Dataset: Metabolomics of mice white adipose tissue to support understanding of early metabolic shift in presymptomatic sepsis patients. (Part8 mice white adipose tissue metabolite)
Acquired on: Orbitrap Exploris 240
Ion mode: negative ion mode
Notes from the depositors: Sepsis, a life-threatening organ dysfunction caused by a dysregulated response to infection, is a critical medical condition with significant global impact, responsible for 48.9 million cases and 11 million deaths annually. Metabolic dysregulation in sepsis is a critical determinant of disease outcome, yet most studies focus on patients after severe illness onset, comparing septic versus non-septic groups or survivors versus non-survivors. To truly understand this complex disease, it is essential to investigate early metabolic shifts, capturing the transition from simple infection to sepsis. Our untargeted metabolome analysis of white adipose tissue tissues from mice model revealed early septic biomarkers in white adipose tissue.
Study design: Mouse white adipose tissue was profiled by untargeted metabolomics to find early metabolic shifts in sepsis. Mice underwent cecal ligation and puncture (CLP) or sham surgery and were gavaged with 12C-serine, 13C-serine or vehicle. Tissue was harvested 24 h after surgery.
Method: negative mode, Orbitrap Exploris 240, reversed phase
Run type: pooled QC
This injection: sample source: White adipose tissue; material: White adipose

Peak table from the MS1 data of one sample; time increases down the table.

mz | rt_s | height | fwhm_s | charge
410.896 | 436 | 7.1e4 | 3 | -
384.000 | 436 | 5.1e4 | 3 | -
289.906 | 436 | 4.1e4 | 4 | -
281.010 | 436 | 3.9e4 | 3 | -
247.963 | 436 | 3.6e4 | 5 | -
329.927 | 437 | 1.6e5 | 3 | -
125.097 | 437 | 1.6e5 | 3 | -
287.044 | 437 | 1.2e5 | 3 | -
242.038 | 437 | 1.2e5 | 3 | -
209.079 | 437 | 1.0e5 | 3 | -
243.036 | 437 | 9.7e4 | 3 | -
299.096 | 437 | 6.5e4 | 3 | -
287.023 | 437 | 6.3e4 | 3 | -
331.924 | 437 | 6.0e4 | 3 | -
277.016 | 437 | 5.3e4 | 3 | -
332.020 | 437 | 5.1e4 | 3 | -
355.010 | 437 | 4.1e4 | 3 | -
305.013 | 437 | 3.7e4 | 4 | -
225.008 | 438 | 1.1e5 | 3 | -
340.955 | 438 | 8.3e4 | 3 | -
102.934 | 438 | 5.7e4 | 3 | -
341.952 | 438 | 4.4e4 | 3 | -
230.986 | 438 | 4.1e4 | 3 | -
255.124 | 438 | 3.7e4 | 11 | -
155.071 | 438 | 5.6e4 | 3 | -
205.035 | 438 | 3.7e4 | 32 | -
255.070 | 439 | 6.5e4 | 3 | -
348.051 | 440 | 1.0e5 | 3 | -
271.166 | 440 | 7.2e4 | 3 | -
338.023 | 440 | 5.4e4 | 3 | -
275.150 | 440 | 3.4e4 | 3 | -
717.394 | 440 | 9.3e4 | 3 | -
145.087 | 440 | 8.9e4 | 3 | -
225.113 | 440 | 3.4e4 | 3 | -
303.145 | 441 | 7.3e4 | 3 | -
101.934 | 442 | 1.3e5 | 9 | -
375.024 | 442 | 3.6e4 | 7 | -
301.006 | 442 | 3.2e4 | 9 | -
415.954 | 442 | 8.3e4 | 8 | 1
300.026 | 442 | 7.4e4 | 3 | -
301.023 | 442 | 4.8e4 | 4 | -
357.196 | 443 | 1.1e5 | 3 | -
255.062 | 443 | 1.0e5 | 3 | -
371.255 | 443 | 7.5e4 | 3 | -
253.051 | 443 | 5.4e4 | 3 | -
199.098 | 443 | 3.7e4 | 12 | -
231.160 | 443 | 3.5e4 | 6 | -
225.025 | 444 | 1.7e5 | 3 | -
625.430 | 444 | 1.5e5 | 3 | 1
357.966 | 444 | 1.2e5 | 3 | -
739.423 | 444 | 1.1e5 | 3 | -
671.436 | 444 | 1.1e5 | 3 | -
225.008 | 444 | 8.0e4 | 5 | -
688.426 | 444 | 7.8e4 | 3 | -
661.407 | 444 | 7.3e4 | 3 | -
383.965 | 444 | 6.0e4 | 3 | -
398.939 | 444 | 5.6e4 | 3 | -
243.036 | 444 | 4.9e4 | 4 | -
102.934 | 444 | 4.8e4 | 7 | -
271.119 | 444 | 3.3e4 | 7 | -
524.871 | 444 | 3.2e4 | 3 | -
210.077 | 446 | 6.7e4 | 3 | -
554.393 | 446 | 5.3e4 | 3 | -
265.108 | 446 | 4.3e4 | 5 | -
243.172 | 447 | 3.2e4 | 3 | -
431.030 | 448 | 6.3e4 | 5 | -
239.990 | 448 | 5.0e4 | 3 | -
267.160 | 448 | 3.5e4 | 3 | -
313.112 | 448 | 3.5e4 | 4 | -
405.925 | 448 | 3.2e4 | 3 | -
152.035 | 448 | 5.2e4 | 3 | -
271.166 | 449 | 3.1e4 | 3 | -
165.979 | 450 | 1.5e5 | 3 | -
159.103 | 450 | 6.2e4 | 3 | -
168.103 | 451 | 6.4e4 | 3 | -
102.957 | 451 | 3.2e4 | 34 | -
435.958 | 452 | 9.6e4 | 3 | -
219.951 | 452 | 4.1e4 | 12 | -
185.118 | 452 | 8.7e4 | 3 | -
188.951 | 453 | 1.4e5 | 3 | -
144.962 | 453 | 1.0e5 | 3 | -
190.949 | 453 | 9.3e4 | 3 | -
294.065 | 453 | 5.5e4 | 3 | -
386.860 | 454 | 3.1e4 | 62 | -
197.963 | 454 | 1.1e5 | 72 | -
417.213 | 454 | 6.8e4 | 3 | -
389.949 | 454 | 6.3e4 | 11 | -
133.907 | 454 | 5.2e4 | 11 | -
134.988 | 455 | 1.5e5 | 4 | -
345.155 | 455 | 8.8e4 | 3 | -
152.035 | 455 | 8.3e4 | 3 | -
287.150 | 455 | 6.2e4 | 3 | -
400.978 | 455 | 4.1e4 | 9 | -
536.084 | 456 | 7.8e4 | 3 | -
84.991 | 456 | 3.2e4 | 25 | -
398.887 | 457 | 3.2e4 | 12 | -
399.977 | 458 | 1.6e5 | 11 | -
221.082 | 458 | 6.7e4 | 3 | -
403.953 | 458 | 5.2e4 | 11 | -
309.857 | 458 | 3.6e4 | 27 | -
